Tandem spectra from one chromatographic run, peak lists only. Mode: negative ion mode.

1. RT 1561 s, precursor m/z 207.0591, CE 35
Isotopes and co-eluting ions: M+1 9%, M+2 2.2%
74.063/37 134.094/2 161.096/40 163.046/8 173.054/100 189.145/10

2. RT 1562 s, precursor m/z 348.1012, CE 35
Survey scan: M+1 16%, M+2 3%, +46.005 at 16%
207.169/100 304.107/83

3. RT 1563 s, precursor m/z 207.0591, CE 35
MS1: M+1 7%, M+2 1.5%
74.047/38 134.057/2 161.072/39 163.103/11 173.038/100 189.115/10

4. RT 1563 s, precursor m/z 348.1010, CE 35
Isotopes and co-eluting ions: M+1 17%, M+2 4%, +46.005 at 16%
207.050/100 304.113/83

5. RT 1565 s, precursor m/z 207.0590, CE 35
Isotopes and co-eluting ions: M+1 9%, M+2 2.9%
73.998/45 84.112/5 134.113/2 161.116/65 162.982/13 173.064/100 189.132/8

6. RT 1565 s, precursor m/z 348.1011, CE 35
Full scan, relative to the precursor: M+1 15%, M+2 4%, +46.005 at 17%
207.052/100 304.027/81

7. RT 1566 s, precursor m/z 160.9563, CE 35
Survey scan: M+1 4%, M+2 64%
70.881/5 75.104/9 83.095/3 85.000/16 87.033/5 89.076/25 97.060/20 112.971/6 115.060/5 125.044/100 131.131/49 133.140/8 143.077/10 160.954/23

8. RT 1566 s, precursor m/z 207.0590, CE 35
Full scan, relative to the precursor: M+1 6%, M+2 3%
74.029/38 84.030/2 134.147/2 161.092/35 163.071/8 173.125/100 179.873/2 189.070/11

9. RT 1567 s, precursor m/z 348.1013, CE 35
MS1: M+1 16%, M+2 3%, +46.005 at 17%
207.079/100 304.086/85

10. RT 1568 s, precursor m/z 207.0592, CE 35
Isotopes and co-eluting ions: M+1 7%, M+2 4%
74.025/41 84.022/2 134.033/3 161.126/44 162.966/10 173.131/100 189.038/11

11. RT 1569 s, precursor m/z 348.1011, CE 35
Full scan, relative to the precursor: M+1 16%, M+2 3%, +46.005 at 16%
207.057/100 304.149/87

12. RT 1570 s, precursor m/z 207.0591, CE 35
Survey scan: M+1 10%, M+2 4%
74.057/42 84.050/2 134.014/2 161.055/40 163.015/8 173.089/100 189.156/15

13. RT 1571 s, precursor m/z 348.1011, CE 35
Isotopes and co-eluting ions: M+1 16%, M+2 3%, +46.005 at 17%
207.121/100 304.130/85

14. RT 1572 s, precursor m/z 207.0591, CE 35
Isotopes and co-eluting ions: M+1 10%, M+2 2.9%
73.997/44 161.138/35 163.080/12 173.153/100 189.138/7

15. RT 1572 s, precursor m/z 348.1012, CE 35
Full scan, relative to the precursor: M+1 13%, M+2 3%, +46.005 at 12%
207.064/100 304.025/78

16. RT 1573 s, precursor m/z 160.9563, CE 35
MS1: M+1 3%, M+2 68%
71.090/7 85.051/10 86.998/2 88.989/14 97.020/22 99.074/4 117.014/3 125.025/100 131.102/39 143.184/7

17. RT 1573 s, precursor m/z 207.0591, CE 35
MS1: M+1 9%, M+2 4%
73.985/31 134.009/2 161.130/43 163.018/7 173.078/100 189.081/9

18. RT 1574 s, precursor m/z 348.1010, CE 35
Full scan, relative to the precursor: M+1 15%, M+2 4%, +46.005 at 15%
207.024/100 304.073/83

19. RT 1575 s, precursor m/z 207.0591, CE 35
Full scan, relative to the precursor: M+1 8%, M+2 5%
73.964/31 134.009/2 161.115/35 162.940/6 173.158/100 179.039/2 189.085/8

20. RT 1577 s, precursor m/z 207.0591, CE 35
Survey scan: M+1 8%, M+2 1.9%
74.035/45 160.985/32 163.159/11 173.173/100 189.062/11

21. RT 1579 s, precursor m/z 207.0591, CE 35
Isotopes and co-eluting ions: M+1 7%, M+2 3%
74.056/32 83.869/2 134.071/3 161.021/48 163.111/9 173.122/100 189.109/9

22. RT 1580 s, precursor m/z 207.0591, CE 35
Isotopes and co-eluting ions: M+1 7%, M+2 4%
73.997/45 134.159/4 161.102/48 163.018/9 173.140/100 189.142/11

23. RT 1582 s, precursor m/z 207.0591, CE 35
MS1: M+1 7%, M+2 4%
74.060/34 161.087/36 163.061/6 173.126/100 189.129/10

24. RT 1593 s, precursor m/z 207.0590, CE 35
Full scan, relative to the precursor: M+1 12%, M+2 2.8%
73.979/41 161.040/42 163.050/9 164.144/2 173.135/100 189.142/6

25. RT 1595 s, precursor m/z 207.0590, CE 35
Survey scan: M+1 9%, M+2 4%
74.048/43 161.088/34 163.058/10 173.113/100 189.120/13

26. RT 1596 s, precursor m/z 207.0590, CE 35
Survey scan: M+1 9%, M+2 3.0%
74.084/40 160.964/37 163.168/7 173.099/100 189.141/7

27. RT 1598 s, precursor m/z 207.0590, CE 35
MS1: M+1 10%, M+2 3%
73.985/35 84.088/2 134.097/3 161.085/39 163.042/6 173.092/100 189.131/11

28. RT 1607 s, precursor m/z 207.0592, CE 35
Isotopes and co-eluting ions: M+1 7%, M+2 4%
74.056/34 83.974/3 161.099/49 163.059/10 173.022/100 189.108/12

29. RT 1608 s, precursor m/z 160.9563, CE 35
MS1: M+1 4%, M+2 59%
71.083/7 81.004/4 85.122/9 89.063/22 97.086/18 99.070/13 101.055/9 113.115/5 116.919/4 125.008/100 129.021/4 131.091/55 133.152/5 143.006/9

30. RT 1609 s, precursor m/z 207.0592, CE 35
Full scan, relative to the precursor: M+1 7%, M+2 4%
71.941/3 74.084/31 134.102/2 161.062/47 162.971/9 173.076/100 189.073/5

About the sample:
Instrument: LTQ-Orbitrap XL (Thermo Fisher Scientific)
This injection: blank injection
Project: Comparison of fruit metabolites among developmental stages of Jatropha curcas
